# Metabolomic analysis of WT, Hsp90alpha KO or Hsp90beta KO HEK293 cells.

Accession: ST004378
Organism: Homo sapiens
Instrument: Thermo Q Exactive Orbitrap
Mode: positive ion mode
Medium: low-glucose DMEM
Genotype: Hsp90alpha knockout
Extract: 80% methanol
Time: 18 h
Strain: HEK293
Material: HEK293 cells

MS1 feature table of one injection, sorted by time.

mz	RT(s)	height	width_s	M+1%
686.845	738	3.6e4	16	-
127.058	738	3.5e4	22	-
308.109	738	2.9e4	20	-
98.984	739	3.0e5	19	-
116.011	739	2.9e5	22	-
392.914	739	1.8e5	16	-
311.964	739	1.7e5	21	-
507.918	739	1.7e5	19	-
294.938	739	1.6e5	19	-
213.987	739	9.6e4	23	-
357.933	739	5.1e4	39	-
319.161	739	4.9e4	13	-
179.048	739	4.6e4	43	-
218.032	739	4.1e4	19	-
188.092	739	3.0e4	33	-
135.048	739	2.9e4	21	-
140.011	740	3.7e5	21	-
170.012	740	1.1e5	12	-
605.895	740	1.1e5	19	-
414.884	740	9.2e4	43	-
253.069	740	5.0e4	16	-
322.993	740	4.2e4	12	-
151.061	740	2.9e4	311	-
300.983	740	2.8e4	15	-
336.894	742	3.3e5	29	-
801.848	742	6.5e4	18	-
202.107	742	5.4e4	35	-
434.886	742	3.7e4	22	-
401.060	743	8.6e4	12	-
373.911	743	7.6e4	48	-
233.059	743	5.1e4	20	-
551.901	743	4.4e4	28	-
213.016	743	2.8e4	10	-
324.059	744	3.4e5	15	12
148.034	744	2.2e5	15	-
149.037	744	5.0e4	15	-
195.977	744	4.2e4	26	-
573.820	744	4.1e4	23	-
653.785	744	4.1e4	20	-
492.008	745	1.7e5	17	15
200.032	745	1.5e5	13	-
329.075	745	1.3e5	13	-
353.920	745	1.3e5	26	-
451.167	745	9.4e4	16	-
300.084	745	8.2e4	12	-
204.153	745	3.2e4	16	-
172.133	745	3.0e4	49	-
556.793	745	2.9e4	20	-
266.073	746	1.8e5	13	-
260.053	746	9.4e4	15	-
400.900	746	4.1e4	27	-
514.836	746	3.2e4	30	-
327.069	746	3.2e4	9	-
151.070	748	9.0e4	16	-
278.063	748	8.2e4	20	-
243.026	749	3.2e5	17	-
441.110	749	1.8e5	12	22
269.072	749	4.4e4	16	-
497.025	749	3.9e4	17	-
248.043	749	3.6e4	17	-
145.050	749	3.5e4	11	-
355.127	749	3.3e4	23	-
213.025	749	3.2e4	11	-
150.091	749	3.1e4	42	-
284.083	750	1.2e5	22	-
290.145	750	5.7e4	14	-
115.048	750	5.1e4	14	-
484.169	750	3.9e4	15	-
208.073	751	7.0e4	16	-
658.741	751	4.9e4	20	-
355.092	751	3.6e4	20	-
203.150	753	3.0e5	22	-
150.067	753	2.4e5	26	-
283.019	753	1.1e5	21	-
262.139	753	6.7e4	17	-
206.066	753	5.4e4	17	-
333.086	754	5.4e4	49	-
322.070	754	4.7e4	43	-
560.949	754	4.4e4	15	-
531.864	754	3.9e4	32	-
110.071	754	2.8e4	57	-
261.037	755	1.2e5	20	-
120.966	755	3.0e4	25	-
184.066	756	3.6e4	25	-
186.107	756	3.0e4	41	-
267.057	758	2.9e5	17	-
289.039	759	2.1e5	21	-
460.824	759	1.1e5	30	-
145.097	759	8.4e4	47	-
358.876	759	6.5e4	36	-
157.080	759	2.8e4	32	-
128.071	760	1.5e5	380	-
409.138	760	6.7e4	15	-
226.029	761	6.2e4	13	-
240.925	763	1.5e5	29	-
126.022	763	8.5e4	55	-
278.054	763	4.1e4	15	-
342.117	763	3.8e4	14	-
224.022	763	3.5e4	15	-
280.060	764	1.2e5	15	-
414.897	764	7.2e4	40	-
218.943	764	6.8e4	38	-
320.053	764	6.8e4	14	-
311.074	764	6.8e4	21	-
277.050	764	6.6e4	16	-
373.154	764	5.6e4	18	-
340.081	764	5.1e4	51	-
528.839	764	3.8e4	40	-
244.039	764	3.8e4	10	-
323.078	764	2.9e4	25	-
223.019	764	2.8e4	9	-
265.056	765	1.7e5	25	-
183.975	765	7.7e4	30	-
317.043	765	4.2e4	14	-
377.166	765	4.2e4	14	-
436.879	765	3.7e4	20	-
318.046	765	3.4e4	13	-
142.948	766	3.0e5	27	-
426.090	766	1.0e5	16	-
430.861	766	1.0e5	46	-
262.907	766	6.8e4	23	-
427.095	766	6.7e4	16	-
338.901	766	5.6e4	26	-
391.182	766	5.4e4	14	-
308.075	766	4.1e4	16	-
273.037	768	2.8e5	13	12
291.047	768	1.6e5	14	-
313.029	768	1.6e5	13	-
416.873	768	1.4e5	29	-
304.032	768	5.5e4	24	-
380.112	768	5.5e4	14	-
102.124	768	3.7e4	48	-
290.063	768	3.1e4	10	-
161.993	768	3.1e4	34	-
482.996	769	9.8e4	16	-
504.978	769	6.9e4	15	-
205.155	769	5.2e4	20	-
308.073	769	3.0e4	37	-
500.023	770	3.0e5	15	22
330.073	770	2.2e5	21	11
292.102	770	7.8e4	16	-
488.013	770	4.5e4	15	-
503.891	770	3.2e4	11	-
503.033	770	3.1e4	18	-
315.130	771	2.9e5	15	-
298.123	771	2.6e5	15	9
338.115	771	2.4e5	11	8
388.030	771	1.7e5	14	-
440.143	771	1.4e5	21	21
505.040	771	1.3e5	16	20
437.133	771	5.8e4	20	-
192.077	771	5.2e4	15	-
394.091	771	3.5e4	14	-
438.855	771	3.1e4	20	-
189.026	773	3.6e5	14	-
206.055	773	1.1e5	26	-
88.039	773	1.0e5	13	-
211.008	773	8.3e4	11	-
332.095	773	7.0e4	11	-
393.047	773	4.2e4	11	-
229.980	773	4.0e4	10	-
234.077	774	5.1e4	25	-
296.098	774	3.7e4	15	-
371.025	774	3.5e4	9	-
410.012	774	3.3e4	11	-
302.118	775	1.2e5	15	-
360.140	775	5.5e4	14	-
159.076	775	2.9e4	51	-
309.165	776	9.7e4	15	-
693.012	778	6.2e4	9	-
171.005	778	4.7e4	9	-
459.172	778	4.0e4	14	-
102.131	778	3.8e4	19	-
343.040	778	3.5e4	18	-
395.123	778	3.0e4	12	-
185.128	779	6.8e4	22	-
359.139	779	6.3e4	12	-
314.101	779	4.0e4	15	-
315.186	779	3.8e4	20	-
551.968	779	3.4e4	5	-
275.063	779	3.0e4	17	-
311.090	779	2.8e4	18	-
703.956	780	7.0e4	12	-
294.128	780	6.6e4	37	-
321.058	780	6.6e4	13	-
532.996	780	3.2e4	15	52
354.285	780	3.2e4	155	-
535.003	781	1.5e5	14	16
725.925	781	1.2e5	13	24
691.068	781	3.7e4	13	-
595.064	781	3.6e4	12	-
536.165	781	3.3e4	26	-
605.980	783	2.7e5	27	14
303.047	783	1.1e5	21	-
364.065	783	9.1e4	17	-
741.903	783	6.1e4	13	-
123.092	783	3.1e4	288	-
408.107	784	7.3e4	21	-
610.996	784	6.7e4	26	-
368.103	784	6.3e4	17	-
